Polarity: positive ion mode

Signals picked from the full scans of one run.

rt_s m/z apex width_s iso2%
1008 570.474 1.2e1 10 -
1008 291.259 8.5e0 6 -
1008 136.025 5.2e0 8 -
1008 130.163 3.0e0 12 -
1009 145.986 1.3e1 10 -
1009 171.150 1.2e1 7 -
1010 528.412 1.5e1 8 -
1010 441.366 8.1e0 14 -
1010 182.189 5.1e0 13 -
1010 616.488 4.1e0 8 -
1010 465.414 2.0e0 10 -
1011 542.432 8.1e0 10 -
1011 139.126 4.1e0 7 -
1012 513.425 4.1e0 12 -
1013 142.100 9.1e0 14 -
1014 396.328 1.4e1 4 -
1015 572.438 1.7e1 9 -
1016 512.418 1.2e1 17 -
1017 103.135 5.7e0 6 -
1017 182.189 5.1e0 13 -
1017 207.157 4.1e0 10 -
1018 122.097 6.1e0 5 -
1021 393.307 5.1e0 4 -
1021 112.018 2.0e0 9 -
1022 234.969 2.2e1 10 -
1022 124.090 5.1e0 7 -
1022 487.366 3.0e0 11 -
1023 482.405 1.2e1 17 -
1023 217.113 7.1e0 13 -
1025 610.188 1.8e1 11 -
1025 528.415 1.6e1 12 -
1025 188.966 1.5e1 8 -
1025 614.485 1.1e1 17 -
1025 151.100 5.1e0 13 -
1025 111.090 4.1e0 8 -
1026 438.385 8.1e0 16 -
1027 468.389 1.3e1 9 -
1027 232.014 6.1e0 5 -
1027 121.968 6.1e0 9 -
1027 229.136 3.0e0 9 -
1028 764.525 1.6e1 9 -
1028 391.284 1.6e1 10 -
1028 171.152 8.1e0 5 -
1028 615.492 7.1e0 8 -
1029 190.956 1.5e1 11 -
1029 140.997 3.0e0 10 -
1030 454.373 1.0e1 10 -
1030 149.026 5.1e0 7 -
1030 694.497 2.0e0 10 -
1031 763.516 1.8e1 10 -
1031 527.438 7.1e0 6 -
1031 112.021 4.1e0 5 -
1031 291.820 2.0e0 8 -
1032 175.134 3.0e0 6 -
1032 538.144 3.0e0 10 -
1032 104.957 3.0e0 9 -
1033 610.200 1.8e1 6 -
1033 199.185 3.0e0 8 -
1033 350.317 3.0e0 8 -
1033 234.019 3.0e0 6 -
1034 187.130 4.1e0 7 -
1036 111.021 8.1e0 8 -
1036 103.133 7.1e0 7 -
1036 237.167 3.0e0 6 -
1037 170.097 8.1e0 10 -
1037 232.024 7.6e0 9 -
1037 350.317 3.0e0 8 -
1038 171.155 7.2e0 12 -
1038 207.155 6.9e0 8 -
1038 130.163 6.1e0 5 -
1038 122.096 5.1e0 9 -
1038 538.179 2.0e0 8 -
1039 380.339 1.2e1 15 -
1039 338.340 1.1e1 14 -
1040 612.179 1.4e1 7 -
1040 139.995 4.1e0 7 -
1040 100.072 3.0e0 8 -
1041 195.124 1.9e1 33 -
1041 484.398 1.7e1 8 -
1041 142.099 8.1e0 12 -
1041 151.095 2.0e0 7 -
1042 658.524 5.1e0 8 -
1042 763.564 3.0e0 9 -
1043 485.389 1.1e1 14 -
1043 614.485 6.1e0 10 -
1043 397.340 6.1e0 8 -
1043 289.809 3.0e0 9 -
1043 791.273 2.0e0 11 -
1045 188.960 1.8e1 19 -
1045 542.435 6.1e0 5 -
1046 528.417 1.8e1 6 -
1046 149.027 6.1e0 9 -
1047 484.388 2.2e1 27 -
1047 440.358 1.9e1 8 -
1047 468.387 1.6e1 15 -
1047 379.298 5.1e0 9 -
1047 364.328 3.0e0 5 -
1047 121.974 3.0e0 13 -
1048 192.992 8.1e0 6 -
1048 374.295 4.1e0 8 -
1048 426.400 2.0e0 8 -
1049 354.292 8.1e0 5 -
1050 145.988 8.5e0 10 -
1050 537.189 3.0e0 7 -
1051 148.944 5.1e0 9 -
1051 208.972 4.1e0 6 -
1052 319.051 9.1e0 9 -
1052 207.157 5.1e0 5 -
1053 350.333 3.0e0 10 -
1054 195.128 1.3e1 7 -
1055 182.194 1.9e1 6 -
1056 130.160 9.1e0 10 -
1056 108.083 5.1e0 7 -
1056 136.111 4.1e0 5 -
1057 111.093 1.3e1 6 -
1058 188.960 1.2e1 9 -
1058 170.099 5.1e0 8 -
1058 121.968 3.0e0 7 -
1060 173.078 1.2e1 6 -
1061 429.325 1.0e1 6 -
1061 430.320 5.1e0 5 -
1062 273.171 2.7e1 7 -
1062 415.311 2.1e1 5 -
1062 371.275 1.4e1 8 -
1063 208.971 1.1e1 7 -
1064 430.919 1.8e1 8 -
1064 331.204 1.3e1 8 -
1064 526.438 1.2e1 8 -
1064 135.005 9.1e0 7 -
1064 799.156 5.1e0 6 -
1065 454.377 2.1e1 6 -
1065 582.884 8.1e0 4 -
1066 624.211 2.7e1 5 -
1072 130.013 2.3e1 10 -
1073 108.521 2.0e1 7 -
1073 391.797 1.7e1 6 -
1074 169.983 2.2e1 12 -
1074 100.935 1.6e1 6 -
1076 365.794 2.6e1 7 -
1077 204.974 1.9e1 8 -
1078 236.947 2.6e1 14 -
1078 583.656 1.8e1 9 -
1079 483.704 2.5e1 7 -
1079 136.464 2.4e1 8 -
1079 589.660 2.2e1 7 -
1080 706.561 2.6e1 10 -
1080 676.574 2.6e1 7 -
1080 620.602 2.3e1 9 -
1080 283.849 2.0e1 8 -
1080 834.454 1.8e1 5 -
1081 665.574 2.8e1 11 -
1081 514.675 2.7e1 5 -
1081 593.631 2.6e1 12 -
1081 796.471 2.4e1 6 -
1081 664.574 2.4e1 14 -
1081 184.927 2.1e1 7 -
1081 633.601 1.9e1 7 -
1081 817.465 1.9e1 6 -
1081 855.441 1.7e1 5 -
1081 820.465 1.4e1 9 -
1082 696.557 2.7e1 7 -
1082 800.466 2.3e1 9 -
1082 689.560 2.3e1 7 -
1082 655.581 2.3e1 6 -
1082 773.481 2.1e1 10 -
1082 925.373 1.9e1 7 -
1082 718.527 1.9e1 10 -
1082 860.437 1.5e1 7 -
1083 602.625 2.6e1 10 -
1083 640.597 2.4e1 9 -
1083 815.477 2.3e1 4 -
1083 702.567 2.3e1 9 -
1083 779.497 2.2e1 8 -
1083 851.446 1.8e1 15 -
1083 187.924 1.7e1 8 -
1083 587.642 1.7e1 6 -
1084 646.595 2.4e1 8 -
1084 667.571 2.3e1 11 -
1084 658.566 2.1e1 11 -
1084 726.515 2.0e1 11 -
1084 736.521 1.9e1 9 -
1084 760.517 1.7e1 19 -
1084 650.597 1.6e1 9 -
1084 284.853 1.5e1 9 -
1085 511.681 2.3e1 6 -
1085 101.944 1.8e1 10 -
1087 809.460 2.3e1 4 -
1088 669.579 1.9e1 4 -
1088 281.857 1.7e1 8 -
1088 275.864 1.6e1 7 -
1089 291.893 2.8e1 7 -
1089 438.754 2.4e1 12 -
1089 110.978 2.4e1 10 -
1089 653.574 1.9e1 8 -
1089 801.479 1.7e1 8 -
1089 395.747 1.4e1 7 -
1089 684.524 1.2e1 12 -
1090 398.744 2.6e1 8 -
1090 195.917 2.5e1 24 -
1091 552.661 2.2e1 20 -
